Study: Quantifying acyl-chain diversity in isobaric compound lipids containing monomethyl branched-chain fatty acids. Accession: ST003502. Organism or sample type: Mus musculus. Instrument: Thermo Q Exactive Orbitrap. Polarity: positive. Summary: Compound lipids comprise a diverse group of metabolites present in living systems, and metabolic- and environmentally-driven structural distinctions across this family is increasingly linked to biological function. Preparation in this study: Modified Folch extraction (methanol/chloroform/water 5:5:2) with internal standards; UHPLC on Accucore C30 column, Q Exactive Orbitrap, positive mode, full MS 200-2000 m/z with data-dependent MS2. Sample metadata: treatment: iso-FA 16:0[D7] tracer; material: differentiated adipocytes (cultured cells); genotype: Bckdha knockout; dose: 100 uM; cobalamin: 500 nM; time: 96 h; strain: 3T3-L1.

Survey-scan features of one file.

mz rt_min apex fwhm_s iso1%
850.590 2.68 3.5e6 6 61
675.140 2.70 4.1e6 6 175
573.407 2.70 4.0e6 6 -
777.543 2.71 5.0e6 6 -
694.487 2.71 4.3e6 5 124
626.442 2.71 4.0e6 6 93
641.117 2.71 3.9e6 6 109
709.162 2.71 3.9e6 6 116
592.419 2.71 3.9e6 5 71
660.467 2.73 5.9e6 8 77
413.266 2.73 4.6e6 22 32
806.563 2.73 4.1e6 8 74
645.789 2.73 4.0e6 5 96
835.585 2.73 3.9e6 7 81
679.811 2.73 3.9e6 6 120
611.766 2.73 3.5e6 6 103
733.517 2.74 6.3e6 7 -
762.537 2.74 4.5e6 8 75
616.439 2.74 3.8e6 8 77
650.461 2.74 3.5e6 7 97
597.091 2.74 3.5e6 6 81
813.573 2.75 3.4e6 8 83
689.491 2.77 5.0e6 7 44
791.559 2.77 4.0e6 7 73
740.526 2.77 3.6e6 7 69
711.504 2.77 3.6e6 8 78
359.203 2.78 9.7e6 17 15
283.151 2.78 4.6e6 17 -
442.337 2.78 4.4e6 16 23
718.511 2.78 4.1e6 9 62
587.423 2.78 3.8e6 6 24
500.379 2.81 1.2e7 16 -
279.093 2.87 4.9e7 15 19
558.421 2.88 1.2e7 15 29
380.213 2.90 7.2e6 15 29
366.198 2.91 5.3e6 15 -
616.463 2.94 9.6e6 15 34
674.506 2.94 6.5e6 16 -
732.548 2.98 3.6e6 20 42
682.362 7.75 9.9e6 68 40
